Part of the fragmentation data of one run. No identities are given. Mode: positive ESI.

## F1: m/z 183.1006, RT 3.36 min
{95.077, 22}
{117.956, 32}
{125.064, 26}
{137.094, 27}
{137.108, 19}
{139.152, 26}
{159.960, 18}
{161.096, 25}
{165.126, 23}
{183.099, 100}

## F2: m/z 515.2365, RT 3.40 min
{191.147, 50}
{209.080, 14}
{209.154, 92}
{210.150, 22}
{211.160, 14}
{233.079, 13}
{275.094, 14}
{305.139, 100}
{306.130, 13}
{307.116, 20}

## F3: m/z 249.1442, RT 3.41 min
{100.088, 10}
{109.059, 10}
{118.850, 2}
{145.103, 7}
{230.145, 6}
{249.141, 100}

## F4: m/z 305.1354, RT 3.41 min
{172.955, 10}
{193.151, 9}
{223.128, 9}
{246.120, 9}
{246.154, 13}
{257.068, 10}
{271.127, 13}
{277.071, 8}
{303.159, 16}
{305.135, 100}

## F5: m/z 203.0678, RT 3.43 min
{99.082, 11}
{118.998, 12}
{130.944, 12}
{133.099, 11}
{146.887, 4}
{174.043, 10}
{197.025, 16}
{203.065, 100}

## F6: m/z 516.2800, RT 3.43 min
{89.056, 16}
{149.064, 14}
{193.161, 23}
{209.161, 13}
{211.165, 100}
{212.169, 17}
{233.080, 45}
{305.119, 30}
{305.140, 36}
{337.089, 14}

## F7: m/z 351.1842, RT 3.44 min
{197.123, 16}
{235.096, 24}
{261.179, 17}
{277.096, 19}
{289.184, 17}
{293.130, 27}
{307.143, 29}
{330.124, 18}
{349.204, 20}
{351.183, 100}

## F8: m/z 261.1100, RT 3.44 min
{105.034, 70}
{123.114, 60}
{183.033, 85}
{188.091, 67}
{201.107, 70}
{227.000, 67}
{227.090, 100}
{227.134, 70}
{244.162, 80}
{245.072, 93}

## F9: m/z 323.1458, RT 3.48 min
{97.060, 6}
{177.083, 6}
{185.128, 8}
{197.019, 7}
{197.094, 6}
{270.165, 7}
{283.268, 9}
{306.191, 7}
{321.169, 10}
{323.142, 100}

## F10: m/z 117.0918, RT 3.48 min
{89.066, 15}
{117.091, 100}

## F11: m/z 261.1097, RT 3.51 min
{95.053, 100}
{227.107, 52}
{239.124, 16}
{242.098, 46}

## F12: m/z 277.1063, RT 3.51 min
{135.116, 69}
{149.059, 38}
{179.002, 34}
{193.127, 58}
{248.175, 65}
{260.189, 100}
{261.137, 61}
{272.852, 32}

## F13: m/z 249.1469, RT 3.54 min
{101.063, 98}
{107.057, 57}
{151.934, 75}
{163.999, 28}
{207.103, 77}
{215.024, 97}
{225.996, 49}
{247.080, 100}

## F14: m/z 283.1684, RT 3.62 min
{97.081, 24}
{107.049, 100}
{166.163, 24}
{175.123, 24}
{177.153, 44}
{179.113, 24}
{189.134, 43}
{197.157, 27}
{247.248, 32}
{265.242, 54}

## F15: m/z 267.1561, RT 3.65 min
{105.032, 20}
{123.081, 16}
{143.083, 17}
{173.118, 15}
{179.106, 16}
{209.102, 15}
{247.096, 16}
{251.115, 25}
{263.046, 18}
{267.152, 100}

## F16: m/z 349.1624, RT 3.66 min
{93.073, 39}
{128.075, 42}
{178.989, 51}
{197.141, 43}
{215.074, 45}
{245.070, 44}
{267.066, 38}
{311.237, 45}
{333.207, 61}
{347.170, 100}

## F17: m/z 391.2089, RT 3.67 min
{237.055, 14}
{249.120, 12}
{251.133, 16}
{271.165, 11}
{301.059, 11}
{353.074, 12}
{373.193, 24}
{389.148, 12}
{389.246, 82}
{391.206, 100}

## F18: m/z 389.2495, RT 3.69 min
{160.049, 3}
{175.055, 4}
{191.073, 5}
{203.054, 5}
{258.123, 3}
{277.094, 5}
{337.104, 3}
{370.221, 3}
{370.269, 4}
{389.251, 100}

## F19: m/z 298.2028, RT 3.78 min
{139.080, 12}
{165.123, 15}
{203.128, 14}
{207.137, 12}
{213.064, 11}
{217.001, 13}
{223.123, 18}
{239.229, 27}
{280.179, 23}
{298.206, 100}

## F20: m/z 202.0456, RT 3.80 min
{85.060, 20}
{128.059, 12}
{202.043, 100}

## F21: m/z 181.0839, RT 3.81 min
{91.055, 18}
{93.055, 12}
{107.038, 14}
{113.962, 12}
{128.078, 10}
{135.086, 13}
{159.970, 9}
{164.071, 10}
{175.991, 12}
{181.083, 100}

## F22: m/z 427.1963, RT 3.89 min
{127.059, 10}
{183.142, 10}
{209.056, 10}
{217.042, 8}
{225.116, 9}
{285.092, 8}
{294.087, 8}
{302.146, 12}
{425.254, 19}
{427.199, 100}

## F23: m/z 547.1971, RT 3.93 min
{233.077, 19}
{261.104, 8}
{309.203, 4}
{337.038, 6}
{337.108, 100}
{338.064, 5}
{338.111, 22}
{339.170, 6}
{390.049, 4}
{429.249, 5}

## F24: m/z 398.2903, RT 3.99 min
{107.091, 10}
{112.074, 9}
{149.062, 44}
{189.072, 11}
{193.089, 12}
{215.027, 9}
{268.190, 11}
{277.212, 9}
{293.098, 9}
{398.291, 100}

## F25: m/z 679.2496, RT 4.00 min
{209.151, 4}
{227.141, 4}
{337.098, 52}
{337.168, 4}
{338.111, 7}
{363.236, 4}
{365.086, 15}
{365.137, 100}
{366.135, 15}
{569.338, 4}

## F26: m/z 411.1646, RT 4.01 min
{125.099, 23}
{140.086, 17}
{283.133, 19}
{291.119, 16}
{298.096, 17}
{337.198, 19}
{377.265, 18}
{382.246, 20}
{409.200, 34}
{411.167, 100}

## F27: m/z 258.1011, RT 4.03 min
{105.033, 59}
{160.968, 19}
{160.991, 18}
{163.075, 72}
{164.079, 74}
{197.011, 31}
{214.987, 24}
{215.023, 92}
{240.111, 21}
{258.099, 100}

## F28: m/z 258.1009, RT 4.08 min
{149.134, 20}
{160.977, 20}
{160.999, 24}
{163.070, 25}
{164.072, 50}
{178.995, 51}
{197.013, 85}
{215.022, 100}
{232.109, 21}
{255.060, 30}

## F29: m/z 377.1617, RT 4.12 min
{105.031, 6}
{160.991, 12}
{179.002, 6}
{197.010, 7}
{197.084, 5}
{215.024, 9}
{258.101, 100}
{277.074, 6}
{295.085, 19}
{313.096, 11}

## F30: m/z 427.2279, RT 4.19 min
{125.095, 34}
{161.100, 32}
{182.075, 28}
{196.126, 28}
{225.116, 29}
{354.256, 33}
{387.211, 28}
{425.174, 72}
{425.224, 98}
{425.255, 100}

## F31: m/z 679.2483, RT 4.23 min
{115.087, 4}
{175.125, 4}
{235.115, 4}
{337.018, 4}
{337.102, 79}
{338.094, 8}
{365.134, 100}
{365.219, 5}
{366.145, 19}
{367.143, 10}

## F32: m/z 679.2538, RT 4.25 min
{153.102, 4}
{315.165, 4}
{337.105, 58}
{338.111, 14}
{363.180, 4}
{365.068, 4}
{365.136, 100}
{366.142, 32}
{367.202, 5}
{439.189, 4}

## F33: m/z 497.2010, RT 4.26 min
{259.094, 40}
{260.094, 7}
{261.110, 100}
{262.116, 12}
{317.137, 7}
{337.103, 4}
{377.159, 8}
{437.143, 5}
{437.190, 6}
{497.200, 50}

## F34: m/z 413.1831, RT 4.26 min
{99.049, 35}
{111.079, 36}
{125.101, 31}
{193.075, 36}
{203.097, 28}
{209.121, 28}
{227.122, 28}
{235.136, 100}
{307.123, 34}
{355.177, 45}

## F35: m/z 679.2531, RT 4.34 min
{97.067, 7}
{227.054, 5}
{337.106, 60}
{338.106, 7}
{365.058, 12}
{365.131, 100}
{366.134, 36}
{471.131, 4}
{471.190, 11}
{472.197, 6}

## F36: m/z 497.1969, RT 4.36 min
{101.058, 6}
{239.106, 7}
{261.031, 14}
{261.109, 100}
{262.119, 9}
{337.196, 6}
{437.148, 9}
{495.260, 6}
{495.317, 6}
{497.203, 77}

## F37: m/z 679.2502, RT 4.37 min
{209.082, 2}
{337.104, 48}
{338.086, 4}
{338.111, 5}
{339.116, 3}
{365.135, 100}
{366.142, 29}
{367.140, 3}
{367.213, 3}

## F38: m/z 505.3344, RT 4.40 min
{162.095, 6}
{261.108, 10}
{265.138, 8}
{267.158, 7}
{295.099, 6}
{295.150, 8}
{337.107, 8}
{349.173, 6}
{503.274, 11}
{505.330, 100}

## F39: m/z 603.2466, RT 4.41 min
{105.057, 8}
{175.106, 8}
{251.059, 7}
{261.119, 32}
{262.119, 10}
{337.107, 22}
{365.041, 8}
{365.137, 100}
{366.133, 34}
{367.152, 7}

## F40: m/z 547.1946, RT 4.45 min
{233.042, 6}
{233.077, 14}
{234.080, 4}
{337.105, 100}
{338.109, 18}
{351.214, 5}
{374.172, 4}
{544.372, 4}
{545.205, 4}
{545.248, 4}

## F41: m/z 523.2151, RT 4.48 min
{201.131, 8}
{233.087, 7}
{311.230, 6}
{333.142, 6}
{343.156, 8}
{403.166, 11}
{404.183, 6}
{463.178, 12}
{521.344, 9}
{523.212, 100}

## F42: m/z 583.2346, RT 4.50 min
{95.046, 5}
{201.123, 5}
{267.150, 6}
{343.157, 4}
{403.185, 7}
{463.200, 10}
{523.170, 7}
{523.215, 14}
{524.218, 7}
{583.235, 100}

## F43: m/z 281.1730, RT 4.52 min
{94.074, 86}
{121.106, 91}
{163.157, 87}
{179.110, 77}
{193.160, 69}
{207.066, 73}
{221.099, 100}
{221.224, 99}
{223.123, 70}
{247.061, 90}

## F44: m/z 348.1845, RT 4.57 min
{105.034, 100}
{149.061, 53}
{159.099, 55}
{169.127, 60}
{183.104, 56}
{208.141, 57}
{215.030, 63}
{233.067, 59}
{247.086, 57}
{309.162, 54}

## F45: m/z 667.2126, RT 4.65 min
{123.081, 28}
{243.112, 25}
{337.108, 73}
{351.211, 41}
{352.199, 22}
{353.053, 22}
{353.100, 100}
{353.216, 24}
{354.190, 29}
{665.335, 35}

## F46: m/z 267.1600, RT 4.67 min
{99.080, 23}
{107.090, 16}
{119.053, 17}
{184.071, 15}
{225.103, 20}
{233.186, 19}
{247.144, 18}
{249.138, 17}
{249.158, 26}
{267.158, 100}

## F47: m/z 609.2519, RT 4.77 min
{295.073, 12}
{337.100, 22}
{365.026, 11}
{365.134, 100}
{366.134, 11}
{369.159, 15}
{429.199, 13}
{489.190, 17}
{607.325, 27}
{609.258, 83}

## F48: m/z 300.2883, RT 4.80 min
{94.075, 81}
{111.080, 57}
{111.122, 51}
{128.111, 57}
{135.110, 64}
{140.099, 57}
{205.080, 63}
{230.199, 100}
{282.154, 65}
{295.090, 74}

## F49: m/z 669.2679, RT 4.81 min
{185.131, 8}
{227.137, 9}
{337.104, 14}
{353.104, 7}
{353.234, 7}
{489.185, 7}
{549.232, 12}
{609.244, 25}
{610.249, 10}
{669.269, 100}

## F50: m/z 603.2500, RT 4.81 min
{261.105, 32}
{270.971, 11}
{333.209, 13}
{337.063, 9}
{337.100, 33}
{339.115, 10}
{365.129, 100}
{365.206, 11}
{366.143, 21}
{367.163, 11}

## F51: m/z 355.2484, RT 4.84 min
{117.097, 20}
{127.022, 20}
{177.129, 21}
{201.159, 32}
{243.102, 20}
{271.078, 35}
{321.166, 22}
{321.196, 26}
{353.200, 40}
{353.228, 100}

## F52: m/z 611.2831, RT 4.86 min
{337.092, 8}
{363.193, 4}
{365.132, 100}
{365.204, 5}
{366.139, 29}
{367.141, 4}
{367.171, 6}
{367.207, 6}
{429.183, 5}
{609.252, 19}

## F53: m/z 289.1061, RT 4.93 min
{107.089, 6}
{111.085, 6}
{121.102, 5}
{167.066, 4}
{169.083, 4}
{195.142, 6}
{217.102, 4}
{247.131, 4}
{251.201, 5}
{289.105, 100}

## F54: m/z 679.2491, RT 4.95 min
{333.128, 2}
{335.088, 5}
{335.185, 3}
{337.104, 54}
{338.100, 9}
{365.137, 100}
{366.138, 23}
{367.112, 3}
{367.211, 3}

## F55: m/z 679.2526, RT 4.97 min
{337.054, 6}
{337.104, 49}
{338.111, 14}
{339.173, 4}
{365.069, 7}
{365.136, 100}
{366.137, 19}
{367.110, 4}
{385.147, 3}
{677.425, 3}

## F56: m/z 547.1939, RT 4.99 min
{227.127, 5}
{233.084, 14}
{273.115, 4}
{299.123, 4}
{337.048, 6}
{337.106, 100}
{337.204, 5}
{338.109, 18}
{339.085, 5}
{411.079, 4}

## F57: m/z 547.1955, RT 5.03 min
{233.083, 14}
{261.080, 7}
{261.102, 9}
{307.093, 33}
{308.095, 11}
{337.101, 100}
{338.109, 32}
{339.105, 13}
{369.217, 9}
{387.227, 10}

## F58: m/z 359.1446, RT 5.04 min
{147.045, 20}
{148.044, 11}
{149.051, 15}
{163.077, 82}
{225.071, 12}
{227.063, 14}
{341.193, 18}
{341.231, 12}
{357.182, 10}
{359.141, 100}

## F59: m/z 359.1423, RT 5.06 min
{105.030, 22}
{106.040, 16}
{163.043, 22}
{163.073, 100}
{164.086, 18}
{167.148, 16}
{241.159, 18}
{338.055, 18}
{343.207, 18}
{359.141, 54}

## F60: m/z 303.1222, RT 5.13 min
{105.034, 63}
{197.043, 98}
{200.986, 72}
{203.029, 98}
{232.111, 83}
{249.221, 57}
{250.086, 92}
{251.100, 77}
{285.201, 97}
{287.188, 100}

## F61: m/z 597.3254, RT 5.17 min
{187.087, 27}
{277.162, 30}
{298.136, 31}
{311.113, 62}
{317.180, 28}
{409.192, 35}
{409.223, 42}
{595.209, 35}
{595.311, 46}
{595.347, 100}

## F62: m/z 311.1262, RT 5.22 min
{105.030, 24}
{123.072, 19}
{129.071, 20}
{142.942, 17}
{199.077, 19}
{205.135, 16}
{277.222, 22}
{293.198, 23}
{295.229, 100}
{311.130, 86}

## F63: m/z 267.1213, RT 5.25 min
{95.086, 17}
{123.082, 9}
{211.060, 10}
{226.057, 9}
{249.127, 9}
{249.172, 9}
{251.162, 10}
{255.052, 7}
{265.146, 7}
{267.122, 100}

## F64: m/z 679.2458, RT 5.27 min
{267.120, 3}
{321.156, 3}
{321.207, 3}
{335.220, 6}
{337.106, 33}
{338.103, 6}
{365.136, 100}
{365.202, 3}
{366.142, 18}
{367.127, 3}

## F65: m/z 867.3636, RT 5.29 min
{167.080, 12}
{180.096, 14}
{184.124, 14}
{273.112, 12}
{321.170, 12}
{365.216, 11}
{558.281, 14}
{687.283, 13}
{845.464, 15}
{867.365, 100}

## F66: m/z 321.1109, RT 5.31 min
{163.083, 65}
{178.082, 53}
{208.155, 69}
{221.115, 100}
{236.082, 58}
{245.081, 67}
{247.154, 81}
{266.150, 54}
{289.151, 54}
{319.305, 87}

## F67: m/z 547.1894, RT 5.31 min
{233.081, 22}
{234.083, 9}
{243.198, 6}
{335.225, 11}
{337.101, 100}
{338.110, 23}
{339.099, 8}
{529.343, 7}
{545.276, 7}
{545.355, 9}

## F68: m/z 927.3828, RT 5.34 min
{305.200, 7}
{567.255, 13}
{627.278, 10}
{807.334, 10}
{808.340, 7}
{867.335, 20}
{868.379, 7}
{922.995, 14}
{924.008, 10}
{927.384, 100}

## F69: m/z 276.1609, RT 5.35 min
{105.001, 6}
{105.033, 48}
{121.013, 6}
{154.118, 15}
{163.148, 7}
{173.011, 6}
{179.146, 9}
{223.126, 6}
{225.047, 7}
{276.164, 100}

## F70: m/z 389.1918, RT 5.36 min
{161.058, 10}
{165.188, 10}
{171.070, 10}
{173.116, 11}
{183.094, 12}
{201.140, 15}
{225.055, 9}
{243.100, 13}
{387.157, 14}
{389.188, 100}

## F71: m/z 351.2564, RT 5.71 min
{99.063, 55}
{173.141, 41}
{208.072, 42}
{233.072, 100}
{241.148, 53}
{277.216, 51}
{291.191, 42}
{314.208, 41}
{333.293, 46}
{347.215, 52}

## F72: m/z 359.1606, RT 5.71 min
{106.032, 12}
{149.059, 25}
{157.095, 13}
{163.080, 100}
{177.093, 21}
{227.078, 11}
{247.034, 29}
{295.290, 12}
{321.247, 13}
{359.166, 99}

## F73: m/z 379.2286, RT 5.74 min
{98.030, 12}
{149.054, 12}
{174.959, 14}
{175.018, 100}
{193.025, 25}
{249.090, 36}
{305.150, 31}
{306.169, 12}
{323.171, 29}
{377.226, 25}

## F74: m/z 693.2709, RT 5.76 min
{95.081, 6}
{127.152, 7}
{215.002, 6}
{337.098, 10}
{351.117, 79}
{352.103, 13}
{352.129, 11}
{365.049, 6}
{365.131, 100}
{366.144, 24}

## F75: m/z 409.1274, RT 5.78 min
{197.148, 16}
{220.167, 16}
{236.159, 18}
{261.145, 14}
{277.177, 19}
{289.259, 18}
{327.152, 17}
{407.151, 37}
{407.204, 19}
{409.125, 100}

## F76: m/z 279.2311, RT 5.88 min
{81.072, 100}
{95.077, 78}
{122.093, 82}
{137.132, 68}
{141.131, 64}
{147.115, 62}
{149.072, 66}
{149.084, 80}
{195.144, 62}
{277.221, 75}

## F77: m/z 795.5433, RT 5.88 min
{109.024, 4}
{117.092, 4}
{246.094, 4}
{313.180, 4}
{379.131, 4}
{481.225, 6}
{483.282, 5}
{512.348, 4}
{793.452, 5}
{795.548, 100}

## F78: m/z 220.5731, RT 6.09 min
{99.076, 13}
{105.030, 63}
{106.039, 12}
{109.024, 14}
{113.052, 9}
{163.029, 7}
{163.075, 100}
{164.083, 24}
{179.006, 24}
{197.009, 13}

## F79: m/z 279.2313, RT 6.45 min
{93.072, 46}
{111.075, 54}
{125.091, 65}
{131.078, 51}
{135.121, 49}
{163.152, 50}
{177.122, 100}
{209.151, 61}
{219.214, 57}
{263.167, 52}

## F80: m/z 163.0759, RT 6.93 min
{105.032, 35}
{106.039, 7}
{121.905, 6}
{160.009, 5}
{163.073, 100}

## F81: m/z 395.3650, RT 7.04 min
{105.070, 29}
{133.093, 34}
{173.133, 31}
{196.130, 31}
{199.148, 30}
{337.113, 39}
{377.320, 100}
{378.346, 30}
{379.333, 47}
{395.362, 97}

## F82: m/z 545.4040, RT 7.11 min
{117.088, 6}
{175.133, 8}
{197.089, 3}
{233.081, 4}
{247.244, 4}
{337.024, 3}
{337.105, 25}
{504.343, 3}
{505.347, 4}
{545.400, 100}

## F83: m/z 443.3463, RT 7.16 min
{182.093, 78}
{197.056, 84}
{227.169, 65}
{234.032, 94}
{266.168, 75}
{293.003, 69}
{301.161, 74}
{319.238, 71}
{389.163, 84}
{441.367, 100}

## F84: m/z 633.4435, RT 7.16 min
{165.092, 33}
{209.077, 33}
{287.091, 32}
{325.176, 31}
{325.199, 28}
{337.096, 70}
{339.260, 33}
{630.386, 29}
{631.406, 100}
{631.451, 35}

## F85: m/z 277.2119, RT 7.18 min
{78.050, 22}
{117.072, 63}
{173.108, 33}
{205.078, 19}
{248.170, 59}
{261.144, 100}
{271.064, 56}

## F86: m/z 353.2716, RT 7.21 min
{127.120, 70}
{191.173, 50}
{273.227, 53}
{281.253, 100}
{294.286, 73}
{305.279, 61}
{331.293, 98}
{332.309, 86}
{351.203, 91}
{351.255, 68}

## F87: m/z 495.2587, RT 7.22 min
{283.189, 3}
{327.074, 4}
{383.129, 7}
{384.120, 3}
{439.196, 12}
{440.165, 3}
{440.200, 6}
{493.312, 6}
{493.337, 6}
{495.254, 100}

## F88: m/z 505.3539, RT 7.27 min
{81.030, 57}
{101.058, 53}
{135.107, 47}
{203.119, 55}
{235.160, 52}
{242.191, 62}
{287.162, 49}
{377.330, 59}
{502.379, 100}
{503.346, 85}

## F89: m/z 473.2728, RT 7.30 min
{113.021, 64}
{231.016, 48}
{261.108, 30}
{287.083, 68}
{315.147, 73}
{343.139, 69}
{371.210, 78}
{417.218, 31}
{471.331, 100}
{473.275, 33}

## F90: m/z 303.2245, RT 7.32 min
{145.044, 4}
{145.081, 13}
{173.975, 3}
{174.814, 3}
{201.147, 5}
{210.191, 7}
{233.889, 3}
{255.020, 9}
{303.226, 100}

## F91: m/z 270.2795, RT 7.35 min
{75.062, 4}
{85.865, 4}
{229.217, 11}
{251.209, 14}
{270.279, 100}

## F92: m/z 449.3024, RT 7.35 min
{143.067, 25}
{149.073, 13}
{171.134, 18}
{221.104, 13}
{275.208, 14}
{429.266, 19}
{435.331, 26}
{435.358, 21}
{447.299, 14}
{449.297, 100}

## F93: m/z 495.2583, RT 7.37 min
{93.070, 20}
{162.140, 23}
{177.124, 31}
{277.219, 24}
{295.219, 57}
{295.247, 24}
{441.221, 29}
{493.327, 65}
{493.357, 56}
{495.256, 100}

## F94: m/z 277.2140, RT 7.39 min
{100.956, 25}
{191.090, 88}
{203.055, 68}
{233.110, 63}
{233.136, 100}
{265.703, 24}

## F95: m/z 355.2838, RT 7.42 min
{137.095, 10}
{170.016, 11}
{176.149, 11}
{299.254, 12}
{331.326, 11}
{333.294, 12}
{337.263, 10}
{353.208, 10}
{353.315, 19}
{355.279, 100}

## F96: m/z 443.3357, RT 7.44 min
{175.133, 19}
{218.074, 20}
{231.030, 24}
{259.187, 18}
{287.201, 21}
{385.352, 19}
{409.359, 31}
{428.380, 19}
{441.307, 41}
{443.338, 100}

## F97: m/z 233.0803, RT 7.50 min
{232.249, 5}
{233.019, 6}
{233.081, 100}

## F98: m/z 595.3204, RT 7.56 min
{162.976, 18}
{180.990, 100}
{199.002, 22}
{237.054, 19}
{349.176, 21}
{409.131, 33}
{465.186, 35}
{466.199, 21}
{521.269, 21}
{595.326, 71}

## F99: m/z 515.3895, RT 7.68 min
{161.139, 37}
{175.135, 39}
{177.127, 45}
{224.151, 37}
{225.162, 41}
{257.168, 40}
{257.230, 41}
{437.331, 43}
{463.391, 38}
{513.319, 100}

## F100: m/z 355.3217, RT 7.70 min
{95.088, 60}
{125.133, 46}
{147.086, 30}
{173.097, 32}
{309.312, 34}
{319.316, 31}
{331.301, 74}
{336.247, 31}
{337.296, 36}
{355.327, 100}

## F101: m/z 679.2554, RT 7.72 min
{149.097, 12}
{309.284, 13}
{337.110, 85}
{338.112, 11}
{365.135, 100}
{366.152, 26}
{399.318, 19}
{676.423, 11}
{677.332, 11}
{677.458, 14}

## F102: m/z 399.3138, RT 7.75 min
{95.084, 100}
{97.034, 78}
{97.068, 74}
{121.093, 88}
{123.081, 76}
{191.181, 93}
{205.162, 73}
{276.275, 86}
{379.266, 85}
{381.296, 84}

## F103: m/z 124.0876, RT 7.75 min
{95.878, 4}
{124.086, 100}

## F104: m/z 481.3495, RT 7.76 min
{147.046, 4}
{180.984, 3}
{203.108, 6}
{228.133, 4}
{323.270, 3}
{355.305, 3}
{443.331, 4}
{479.302, 4}
{479.399, 3}
{481.349, 100}

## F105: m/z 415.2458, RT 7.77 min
{173.089, 30}
{309.211, 30}
{309.274, 71}
{310.291, 32}
{317.215, 22}
{325.254, 21}
{398.354, 27}
{413.283, 43}
{413.341, 52}
{415.250, 100}

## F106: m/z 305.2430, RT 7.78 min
{135.118, 35}
{145.083, 100}
{303.121, 18}

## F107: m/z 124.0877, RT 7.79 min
{124.087, 100}

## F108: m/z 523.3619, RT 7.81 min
{163.075, 35}
{170.052, 35}
{247.122, 34}
{251.129, 32}
{265.104, 41}
{341.315, 32}
{344.225, 32}
{507.376, 45}
{521.281, 100}
{521.331, 66}

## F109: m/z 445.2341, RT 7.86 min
{145.103, 20}
{161.131, 24}
{183.096, 25}
{209.109, 24}
{315.093, 30}
{389.162, 20}
{427.353, 63}
{443.325, 37}
{443.341, 41}
{445.231, 100}

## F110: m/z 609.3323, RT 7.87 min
{99.040, 18}
{217.086, 15}
{308.230, 16}
{321.231, 22}
{407.223, 20}
{437.340, 35}
{479.266, 19}
{553.278, 22}
{607.443, 24}
{609.330, 100}

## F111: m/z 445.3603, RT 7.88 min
{149.136, 28}
{153.084, 28}
{206.196, 39}
{235.126, 27}
{257.221, 28}
{259.039, 25}
{295.219, 27}
{429.355, 43}
{443.244, 71}
{443.328, 100}

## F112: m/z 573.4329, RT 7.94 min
{83.088, 50}
{192.189, 50}
{208.998, 100}
{237.000, 54}
{261.120, 50}
{302.138, 46}
{337.064, 54}
{337.107, 83}
{413.157, 50}
{571.362, 64}

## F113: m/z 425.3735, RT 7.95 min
{95.086, 28}
{109.104, 19}
{111.116, 15}
{163.145, 21}
{201.155, 19}
{217.192, 17}
{259.202, 18}
{407.323, 18}
{407.370, 29}
{425.372, 100}

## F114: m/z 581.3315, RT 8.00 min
{243.139, 58}
{251.011, 72}
{271.147, 56}
{287.042, 56}
{305.103, 77}
{306.125, 65}
{479.231, 74}
{507.250, 100}
{561.368, 54}
{562.441, 54}

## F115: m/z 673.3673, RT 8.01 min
{407.162, 13}
{407.206, 26}
{408.188, 14}
{431.106, 10}
{635.572, 9}
{670.407, 7}
{670.942, 14}
{671.447, 7}
{671.498, 9}
{673.361, 100}

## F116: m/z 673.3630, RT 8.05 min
{155.085, 16}
{157.121, 20}
{277.228, 15}
{289.231, 15}
{323.075, 16}
{407.208, 33}
{509.270, 15}
{671.440, 24}
{671.494, 20}
{673.364, 100}

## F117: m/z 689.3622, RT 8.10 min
{99.084, 12}
{175.137, 10}
{186.120, 11}
{197.009, 17}
{233.175, 15}
{479.225, 8}
{479.266, 30}
{497.270, 21}
{687.450, 9}
{689.362, 100}

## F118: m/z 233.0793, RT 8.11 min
{107.056, 3}
{173.159, 9}
{233.080, 100}

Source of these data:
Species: Homo sapiens
Mass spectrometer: maXis
Treatment: decomposition of donor body outdoors
Method: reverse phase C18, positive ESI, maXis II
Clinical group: deceased
Extract: 80% methanol
Material: skin swab
Title: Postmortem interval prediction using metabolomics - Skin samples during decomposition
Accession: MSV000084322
